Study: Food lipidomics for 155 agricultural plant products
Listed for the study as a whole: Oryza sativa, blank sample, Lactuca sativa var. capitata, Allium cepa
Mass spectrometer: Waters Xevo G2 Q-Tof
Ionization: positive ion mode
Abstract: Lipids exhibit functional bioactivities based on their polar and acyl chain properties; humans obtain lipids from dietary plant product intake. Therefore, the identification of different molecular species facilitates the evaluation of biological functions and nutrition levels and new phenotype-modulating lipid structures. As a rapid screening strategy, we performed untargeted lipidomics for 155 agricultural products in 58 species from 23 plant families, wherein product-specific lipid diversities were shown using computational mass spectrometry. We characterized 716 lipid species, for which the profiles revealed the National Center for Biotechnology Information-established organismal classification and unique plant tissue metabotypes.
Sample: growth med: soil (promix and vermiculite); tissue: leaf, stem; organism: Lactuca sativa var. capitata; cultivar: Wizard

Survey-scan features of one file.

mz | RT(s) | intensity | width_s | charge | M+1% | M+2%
723.683 | 567 | 3.2e2 | 2 | - | - | -
893.545 | 568 | 7.6e2 | 3 | - | - | -
1007.879 | 568 | 6.2e2 | 1 | - | - | -
715.511 | 568 | 4.0e2 | 2 | - | - | -
147.934 | 568 | 1.0e3 | 8 | - | - | -
839.830 | 568 | 5.1e2 | 1 | - | - | -
832.784 | 568 | 4.8e2 | 2 | - | - | -
736.679 | 568 | 5.3e2 | 2 | - | - | -
664.697 | 568 | 5.0e2 | 2 | - | - | -
167.038 | 568 | 4.8e2 | 5 | - | - | -
991.942 | 568 | 4.6e2 | 2 | - | - | -
872.818 | 568 | 3.7e2 | 1 | - | - | -
859.828 | 568 | 3.6e2 | 2 | - | - | -
695.459 | 568 | 5.5e2 | 2 | - | - | -
171.151 | 568 | 4.2e2 | 2 | - | - | -
715.524 | 569 | 4.6e2 | 2 | - | - | -
207.159 | 569 | 3.6e2 | 2 | - | - | -
713.512 | 569 | 3.4e2 | 1 | - | - | -
818.791 | 569 | 1.2e3 | 2 | - | - | -
717.448 | 569 | 4.1e2 | 4 | - | - | -
716.522 | 569 | 4.6e2 | 5 | - | - | -
691.513 | 569 | 3.9e2 | 3 | - | - | -
981.865 | 569 | 5.4e2 | 3 | - | - | -
325.289 | 569 | 3.9e2 | 2 | - | - | -
241.196 | 569 | 3.8e2 | 2 | - | - | -
714.503 | 570 | 1.3e3 | 3 | - | - | -
149.025 | 570 | 9.3e2 | 3 | - | - | -
129.104 | 570 | 5.2e2 | 2 | - | - | -
1007.898 | 570 | 3.8e2 | 2 | - | - | -
169.133 | 570 | 5.6e2 | 4 | - | - | -
780.544 | 570 | 4.9e2 | 4 | - | - | -
910.660 | 570 | 4.1e2 | 2 | - | - | -
575.499 | 570 | 3.9e2 | 1 | - | - | -
871.821 | 570 | 3.5e2 | 3 | - | - | -
839.696 | 570 | 3.2e2 | 3 | - | - | -
907.650 | 570 | 7.9e2 | 2 | 1 | 55 | -
857.812 | 570 | 3.5e2 | 4 | - | - | -
207.163 | 570 | 3.1e2 | 2 | - | - | -
149.933 | 570 | 1.0e3 | 6 | - | - | -
563.538 | 570 | 5.1e2 | 3 | - | - | -
537.435 | 570 | 4.9e2 | 2 | - | - | -
872.836 | 570 | 4.1e2 | 3 | - | - | -
562.532 | 571 | 6.4e2 | 4 | - | - | -
820.772 | 571 | 6.4e2 | 4 | - | - | -
535.429 | 571 | 4.2e2 | 2 | - | - | -
188.952 | 571 | 3.6e2 | 2 | - | - | -
696.452 | 571 | 3.3e2 | 2 | - | - | -
872.579 | 571 | 9.2e2 | 2 | - | - | -
907.635 | 571 | 1.3e3 | 2 | - | - | -
832.802 | 571 | 7.4e2 | 5 | - | - | -
894.540 | 571 | 6.2e2 | 8 | - | - | -
688.506 | 571 | 3.5e2 | 3 | - | - | -
547.515 | 571 | 9.7e2 | 3 | - | - | -
714.485 | 571 | 7.4e2 | 2 | - | - | -
694.640 | 571 | 5.5e2 | 2 | - | - | -
823.726 | 571 | 5.2e2 | 3 | 1 | 51 | -
241.207 | 571 | 3.9e2 | 2 | - | - | -
279.158 | 572 | 4.1e2 | 1 | - | - | -
151.125 | 572 | 3.8e2 | 2 | - | - | -
909.632 | 572 | 7.0e2 | 2 | - | - | -
688.484 | 572 | 4.8e2 | 3 | - | - | -
695.463 | 572 | 4.0e2 | 2 | - | - | -
170.132 | 572 | 1.0e3 | 2 | - | - | -
893.535 | 572 | 5.6e2 | 3 | - | - | -
780.526 | 572 | 5.5e2 | 2 | - | - | -
846.785 | 572 | 4.2e2 | 5 | - | - | -
673.470 | 572 | 3.9e2 | 2 | - | - | -
188.961 | 573 | 8.3e2 | 10 | - | - | -
968.851 | 573 | 7.1e2 | 3 | - | - | -
537.443 | 573 | 5.6e2 | 4 | - | - | -
808.810 | 573 | 4.9e2 | 1 | - | - | -
129.103 | 573 | 4.3e2 | 1 | - | - | -
695.446 | 573 | 3.9e2 | 3 | - | - | -
691.499 | 573 | 3.9e2 | 4 | - | - | -
820.789 | 573 | 7.7e2 | 2 | - | - | -
214.150 | 573 | 5.1e2 | 2 | - | - | -
711.478 | 573 | 3.5e2 | 3 | - | - | -
563.526 | 573 | 3.2e2 | 2 | - | - | -
715.514 | 574 | 5.4e2 | 5 | - | - | -
957.839 | 574 | 4.8e2 | 2 | - | - | -
338.347 | 574 | 3.5e2 | 2 | - | - | -
190.960 | 574 | 9.6e2 | 12 | - | - | -
169.137 | 574 | 5.8e2 | 3 | - | - | -
907.653 | 574 | 5.3e2 | 2 | - | - | -
895.546 | 574 | 3.0e2 | 2 | - | - | -
712.489 | 574 | 7.8e2 | 4 | - | - | -
831.794 | 574 | 4.6e2 | 1 | - | - | -
968.878 | 574 | 3.5e2 | 2 | - | - | -
690.503 | 575 | 9.8e2 | 15 | - | - | -
149.028 | 575 | 6.0e2 | 3 | - | - | -
241.203 | 575 | 3.7e2 | 2 | - | - | -
170.132 | 575 | 9.3e2 | 3 | - | - | -
392.284 | 575 | 3.7e2 | 8 | - | - | -
713.484 | 575 | 3.7e2 | 4 | - | - | -
695.476 | 575 | 3.2e2 | 3 | - | - | -
599.502 | 575 | 3.1e2 | 3 | - | - | -
1006.902 | 575 | 7.5e2 | 1 | - | - | -
819.785 | 575 | 5.9e2 | 3 | - | - | -
957.890 | 575 | 4.0e2 | 2 | - | - | -
697.472 | 575 | 3.4e2 | 2 | - | - | -
956.865 | 575 | 1.4e3 | 4 | - | - | -
714.504 | 575 | 9.2e2 | 6 | - | - | -
190.957 | 575 | 6.9e2 | 4 | - | - | -
139.126 | 575 | 4.0e2 | 1 | - | - | -
409.377 | 576 | 5.3e2 | 5 | - | - | -
758.544 | 576 | 3.6e2 | 3 | - | - | -
1006.891 | 576 | 1.3e3 | 5 | - | - | -
1007.875 | 576 | 7.0e2 | 2 | - | - | -
818.754 | 576 | 6.9e2 | 2 | - | - | -
425.798 | 576 | 3.6e2 | 3 | - | - | -
1023.874 | 576 | 3.2e2 | 3 | - | - | -
536.434 | 576 | 1.0e3 | 15 | - | - | -
957.871 | 576 | 9.7e2 | 4 | 1 | 36 | -
860.823 | 576 | 5.2e2 | 2 | - | - | -
696.670 | 576 | 4.5e2 | 2 | - | - | -
893.547 | 576 | 5.2e2 | 2 | - | - | -
427.379 | 576 | 3.1e2 | 3 | - | - | -
871.571 | 577 | 1.4e3 | 2 | - | - | -
696.658 | 577 | 5.2e2 | 3 | 1 | 48 | -
537.431 | 577 | 4.9e2 | 4 | - | - | -
279.158 | 577 | 4.1e2 | 5 | - | - | -
984.866 | 577 | 4.0e2 | 2 | - | - | -
190.966 | 577 | 3.5e2 | 2 | - | - | -
426.307 | 577 | 3.5e2 | 2 | - | - | -
1007.906 | 577 | 6.6e2 | 3 | - | - | -
781.548 | 577 | 3.5e2 | 2 | - | - | -
898.827 | 578 | 7.6e2 | 2 | - | - | -
188.958 | 578 | 7.2e2 | 2 | - | - | -
183.152 | 578 | 3.7e2 | 6 | - | - | -
730.476 | 578 | 3.7e2 | 3 | - | - | -
716.525 | 578 | 3.5e2 | 6 | - | - | -
998.915 | 578 | 3.1e2 | 2 | - | - | -
818.776 | 578 | 7.0e2 | 1 | - | - | -
125.110 | 578 | 6.9e2 | 2 | - | - | -
149.025 | 578 | 6.8e2 | 3 | - | - | -
1034.873 | 578 | 4.9e2 | 2 | - | - | -
537.444 | 578 | 4.6e2 | 3 | - | - | -
982.879 | 578 | 5.2e2 | 2 | - | - | -
392.292 | 578 | 3.2e2 | 2 | - | - | -
1007.893 | 578 | 1.3e3 | 3 | 1 | 35 | -
1023.885 | 578 | 6.1e2 | 1 | - | - | -
1111.725 | 578 | 5.2e2 | 1 | - | - | -
1048.930 | 578 | 5.2e2 | 1 | - | - | -
758.581 | 578 | 3.7e2 | 3 | - | - | -
149.931 | 579 | 1.0e3 | 3 | - | - | -
691.517 | 579 | 5.6e2 | 7 | - | - | -
149.935 | 579 | 1.1e3 | 6 | - | - | -
897.831 | 579 | 6.9e2 | 3 | - | - | -
1535.076 | 579 | 4.4e2 | 4 | - | - | -
695.464 | 579 | 3.7e2 | 12 | - | - | -
391.279 | 579 | 1.5e3 | 9 | - | - | -
688.689 | 579 | 7.4e2 | 4 | - | - | -
898.850 | 579 | 6.2e2 | 2 | - | - | -
167.037 | 579 | 3.0e2 | 5 | - | - | -
149.027 | 579 | 6.7e2 | 2 | - | - | -
169.138 | 579 | 6.2e2 | 2 | - | - | -
1049.930 | 579 | 4.7e2 | 3 | - | - | -
899.840 | 580 | 4.2e2 | 4 | - | - | -
882.794 | 580 | 3.5e2 | 5 | - | - | -
882.829 | 580 | 1.4e3 | 4 | - | - | -
747.595 | 580 | 1.3e3 | 5 | - | - | -
1025.836 | 580 | 6.6e2 | 7 | - | - | -
858.797 | 580 | 6.3e2 | 3 | - | - | -
1091.937 | 580 | 3.8e2 | 3 | - | - | -
1076.899 | 581 | 4.0e2 | 3 | - | - | -
183.143 | 581 | 3.5e2 | 5 | - | - | -
1035.915 | 582 | 4.3e2 | 4 | - | - | -
1110.741 | 582 | 3.7e2 | 8 | - | - | -
129.099 | 582 | 3.3e2 | 8 | - | - | -
884.851 | 582 | 3.3e2 | 5 | - | - | -
1137.964 | 583 | 6.9e2 | 7 | 1 | 24 | -
139.122 | 583 | 3.6e2 | 5 | - | - | -
1111.758 | 583 | 1.3e3 | 3 | - | - | -
1048.915 | 583 | 9.6e2 | 8 | 1 | 89 | -
1109.757 | 583 | 8.7e2 | 8 | 1 | 110 | -
1047.879 | 583 | 5.0e2 | 5 | - | - | -
1046.916 | 583 | 4.4e2 | 8 | 1 | 97 | -
714.507 | 584 | 1.1e3 | 6 | - | - | -
169.133 | 584 | 5.4e2 | 8 | - | - | -
1026.848 | 584 | 5.0e2 | 7 | 1 | 43 | -
1091.906 | 584 | 4.8e2 | 2 | - | - | -
690.509 | 584 | 1.1e3 | 11 | - | - | -
1034.904 | 584 | 6.8e2 | 7 | - | - | -
1024.900 | 584 | 4.1e2 | 7 | - | - | -
1090.902 | 584 | 3.8e2 | 6 | - | - | -
713.483 | 584 | 3.7e2 | 3 | - | - | -
747.620 | 585 | 1.4e3 | 4 | - | - | -
1111.748 | 585 | 8.1e2 | 4 | - | - | -
749.625 | 585 | 5.7e2 | 4 | - | - | -
894.555 | 585 | 5.2e2 | 5 | - | - | -
1136.954 | 585 | 4.0e2 | 5 | - | - | -
158.154 | 585 | 3.4e2 | 4 | - | - | -
391.285 | 585 | 1.0e3 | 7 | - | - | -
907.529 | 585 | 5.3e2 | 4 | - | - | -
758.577 | 585 | 4.9e2 | 5 | - | - | -
167.032 | 585 | 4.1e2 | 4 | - | - | -
1047.895 | 586 | 6.1e2 | 3 | - | - | -
156.108 | 586 | 4.1e2 | 4 | - | - | -
1104.894 | 586 | 3.4e2 | 5 | - | - | -
1046.883 | 586 | 5.1e2 | 5 | - | - | -
